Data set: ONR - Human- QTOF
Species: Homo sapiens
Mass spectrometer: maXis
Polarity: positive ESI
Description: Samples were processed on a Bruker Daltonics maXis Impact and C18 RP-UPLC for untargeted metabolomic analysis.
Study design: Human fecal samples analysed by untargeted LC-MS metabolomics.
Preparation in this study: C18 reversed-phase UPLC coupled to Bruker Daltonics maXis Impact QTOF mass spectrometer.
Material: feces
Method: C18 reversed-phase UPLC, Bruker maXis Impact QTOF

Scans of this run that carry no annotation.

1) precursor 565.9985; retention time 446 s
m/z;abundance
565.9977;100
563.3404;9
564.3207;8
133.0852;8
177.1106;6
167.1076;4
87.0436;4
551.3070;4
379.2147;4
529.2845;4
111.0408;4
226.9531;3
236.9250;3
418.8552;3
564.0067;3
155.0680;3
287.1498;3
275.1397;3
147.0793;3
117.0648;3
166.0864;3

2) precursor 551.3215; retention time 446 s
m/z;abundance
551.3191;100
549.3203;13
548.3568;9
549.6457;9
121.0638;6
123.0426;5
291.2317;5
495.2578;5
133.0858;5
473.3447;5
407.2001;4
245.0708;4

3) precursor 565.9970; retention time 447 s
m/z;abundance
565.9936;100
564.3262;20
563.9922;16
563.3553;14
89.0576;8
163.1091;7
537.6345;6
298.8960;6
177.1091;6
393.2132;6
139.0741;5

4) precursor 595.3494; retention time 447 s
m/z;abundance
595.3474;100
593.3951;9
593.3381;8
405.1951;5
551.6699;5

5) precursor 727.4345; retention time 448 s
m/z;abundance
727.4352;100
125.0977;3
725.4114;3
171.1044;3
147.0796;2
227.1271;2
144.0759;2
724.4119;2
177.1153;2
463.2484;2
189.1117;2
155.0999;2
178.1152;2
397.2231;2
133.0816;1
537.3336;1

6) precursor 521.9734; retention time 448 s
m/z;abundance
521.9709;100
519.3253;22
520.2999;19
519.3698;13
283.1692;12
89.0626;11

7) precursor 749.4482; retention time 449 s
m/z;abundance
749.4481;100
747.4183;5
684.4100;4
133.0839;4
221.1393;3
683.4197;3
731.4318;3

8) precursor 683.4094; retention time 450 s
m/z;abundance
683.4079;100
681.4337;4
680.4645;3
680.4184;3
125.0945;3
163.1125;2
227.1997;2

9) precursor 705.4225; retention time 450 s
m/z;abundance
705.4233;100
703.3945;4
644.0079;4
639.3895;3
89.0601;2
291.1982;2

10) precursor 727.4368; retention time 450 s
m/z;abundance
727.4325;100
227.1288;7
725.4604;5
724.4310;5
133.0864;4
725.4076;4
661.4032;4

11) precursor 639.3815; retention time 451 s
m/z;abundance
639.3819;100
637.3949;4
227.1983;3

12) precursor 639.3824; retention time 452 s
m/z;abundance
639.3821;100
227.2043;6
637.3519;5
636.3508;5
575.3094;4
283.2616;3

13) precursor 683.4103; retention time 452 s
m/z;abundance
683.4080;100
681.3910;13
680.4252;10
293.2088;7
227.1991;6
171.1051;5

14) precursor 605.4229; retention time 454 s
m/z;abundance
605.4241;100
200.9468;6
603.3938;5
301.1409;5
585.0215;4
189.1230;4
573.3409;3

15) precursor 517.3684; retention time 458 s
m/z;abundance
517.3716;100
385.1822;9
515.3278;8
245.1382;4
227.1259;3
128.9524;3

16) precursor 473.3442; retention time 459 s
m/z;abundance
473.3425;100
470.7663;4

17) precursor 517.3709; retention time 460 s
m/z;abundance
517.3707;100
223.0967;5
379.1728;4

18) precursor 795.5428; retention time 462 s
m/z;abundance
795.5470;100
795.4655;13
794.4799;8
795.4089;6

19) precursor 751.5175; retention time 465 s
m/z;abundance
751.5179;100
748.4453;2
749.4327;2
397.2202;2

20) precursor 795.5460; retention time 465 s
m/z;abundance
795.5449;100
793.4322;3
792.4724;2

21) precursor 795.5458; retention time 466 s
m/z;abundance
795.5452;100
792.4434;2
536.5098;1

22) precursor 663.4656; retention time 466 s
m/z;abundance
663.4657;100
622.0335;2
661.4490;2
661.3937;2
661.3076;1

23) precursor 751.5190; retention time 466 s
m/z;abundance
751.5201;100
749.4319;2
283.0200;1

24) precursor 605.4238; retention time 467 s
m/z;abundance
605.4241;100
602.2053;15
603.2073;7
194.9357;3
123.0412;2
603.3410;2
480.1743;2
200.9506;2

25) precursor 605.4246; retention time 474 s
m/z;abundance
605.4217;100
262.9229;7
253.1411;4
603.3887;4

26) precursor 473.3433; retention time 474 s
m/z;abundance
473.3439;100
471.2314;3
123.0778;2

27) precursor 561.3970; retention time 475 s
m/z;abundance
561.3952;100
559.3403;6
375.2437;4

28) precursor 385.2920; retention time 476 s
m/z;abundance
385.2917;100
324.3288;11
101.0574;2
123.0787;2
297.2812;2

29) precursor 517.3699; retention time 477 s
m/z;abundance
517.3680;100
277.1822;6
262.9240;5
451.2599;5
137.0938;5

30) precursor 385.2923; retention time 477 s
m/z;abundance
385.2911;100
324.3257;12
325.3281;3

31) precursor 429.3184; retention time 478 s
m/z;abundance
429.3177;100
311.2953;10
427.3456;4
128.9574;3
312.3007;3
427.2147;3

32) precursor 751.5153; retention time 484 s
m/z;abundance
751.5164;100
184.0714;7
749.4302;6
121.1007;5

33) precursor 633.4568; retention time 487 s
m/z;abundance
633.4529;100
631.3782;9
631.4268;6

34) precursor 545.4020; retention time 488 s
m/z;abundance
545.4069;100
375.1638;7
509.2860;5
215.1271;5
245.1387;5
283.2620;5
431.2343;4

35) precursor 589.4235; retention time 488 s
m/z;abundance
589.4272;100
558.0156;12
189.1100;9
587.3096;8
587.3724;6
531.2634;5
559.0179;5

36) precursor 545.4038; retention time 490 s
m/z;abundance
545.4016;100
283.2625;9
509.2807;7
375.1692;7
543.3577;5

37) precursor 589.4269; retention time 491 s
m/z;abundance
589.4272;100
531.2628;34
317.2061;8
200.9555;7
587.0527;7
587.5538;7
532.2656;7
551.3279;6
558.0054;6
587.3871;5
587.3471;5
431.2923;5

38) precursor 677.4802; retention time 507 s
m/z;abundance
677.4822;100
200.9505;6
675.4302;4
158.9643;4

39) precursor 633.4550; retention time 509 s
m/z;abundance
633.4561;100
631.4173;6
519.2635;4
520.2642;2

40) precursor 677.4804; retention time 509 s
m/z;abundance
677.4800;100
200.9538;4
443.3489;3
675.4715;3

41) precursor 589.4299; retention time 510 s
m/z;abundance
589.4290;100
411.3636;17
412.3631;3
587.5417;1
586.0581;1
587.4117;1
558.0095;1
157.1034;1

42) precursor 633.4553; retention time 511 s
m/z;abundance
633.4539;100
631.4098;4

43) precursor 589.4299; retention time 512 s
m/z;abundance
589.4277;100
411.3619;15
412.3644;4
558.0175;3
519.2625;3
587.3857;3
586.0344;2
587.3474;2
200.9532;2
107.0841;2

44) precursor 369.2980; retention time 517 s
m/z;abundance
369.2979;100
159.1154;6
121.0612;5

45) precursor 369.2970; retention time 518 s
m/z;abundance
369.2973;100
324.3267;7
283.2626;6

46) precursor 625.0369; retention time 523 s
m/z;abundance
622.0287;100
623.0318;18
540.0064;11
477.9889;4
558.0160;4
393.9712;3
475.9933;2
455.9874;2

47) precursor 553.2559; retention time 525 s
m/z;abundance
550.6293;100
553.2551;66
551.6313;56
419.1841;5
298.3449;5
551.3448;2

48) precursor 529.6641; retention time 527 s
m/z;abundance
529.6606;100
119.0851;38
133.0896;16
200.9485;15
505.3203;12

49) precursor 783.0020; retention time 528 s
m/z;abundance
783.0059;100
355.2664;14
184.0729;8
200.9496;5
283.2583;4
146.9859;4

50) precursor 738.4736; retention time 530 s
m/z;abundance
738.4728;100
735.5299;4
735.4485;4
216.9219;2
736.5227;2
736.4576;2
89.0607;2
177.1119;2
283.2589;2
140.0642;2
128.9559;2
144.0779;2

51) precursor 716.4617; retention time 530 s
m/z;abundance
716.4606;100
184.0693;3
166.0916;2
227.1248;2
200.9507;1
123.0401;1

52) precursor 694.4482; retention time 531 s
m/z;abundance
694.4476;100
311.2978;3
691.4899;3
89.0596;3
177.1129;2
133.0866;2
692.4996;2
283.2615;1
333.1844;1
691.4135;1

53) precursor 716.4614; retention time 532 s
m/z;abundance
716.4615;100
184.0728;3

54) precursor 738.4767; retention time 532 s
m/z;abundance
738.4724;100
735.5226;37
736.5262;11
672.9378;7
200.9493;4
736.4472;3
95.0842;3

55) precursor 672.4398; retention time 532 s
m/z;abundance
672.4346;100
133.0843;3
669.4169;2
155.0997;2
311.2924;2
177.1118;1
221.1369;1
210.9974;1
283.2585;1

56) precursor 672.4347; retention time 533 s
m/z;abundance
672.4348;100
669.4252;2
283.2584;2
133.0842;1
312.2963;1
200.9508;1
313.3051;1
144.0763;1

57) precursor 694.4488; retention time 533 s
m/z;abundance
694.4457;100
691.4945;24
692.4995;14
311.2959;4
216.9215;4
309.2784;3
195.1028;2
133.0884;2
200.9517;2
226.9500;2
339.1462;2
158.9638;2
132.9860;2
123.0783;2

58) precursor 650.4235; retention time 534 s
m/z;abundance
650.4230;100
647.4720;5
648.4619;2
128.9527;2
421.2463;1
155.1056;1
133.0842;1
113.0578;1
124.0799;1

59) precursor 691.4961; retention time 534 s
m/z;abundance
691.4988;100
689.4508;15
226.9538;10
181.0834;8
133.0880;7
574.3784;6
689.5182;6

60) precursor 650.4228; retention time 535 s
m/z;abundance
650.4214;100
647.4696;16
648.4722;7
297.2782;1
177.1111;1
262.9222;1
144.0743;1
133.0832;1
647.3461;1

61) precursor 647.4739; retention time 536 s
m/z;abundance
647.4707;100
645.4061;8
644.0127;5
144.0740;5

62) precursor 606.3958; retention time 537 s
m/z;abundance
606.3955;100
603.4438;25
604.4420;8
200.9532;2
283.2666;1
133.0861;1
603.3523;1
177.1117;1
226.9475;1
128.9516;1

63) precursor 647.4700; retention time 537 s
m/z;abundance
647.4678;100
645.4309;10
301.2110;8
206.8915;7
644.0159;7
322.3117;6
477.2990;5
197.0750;5
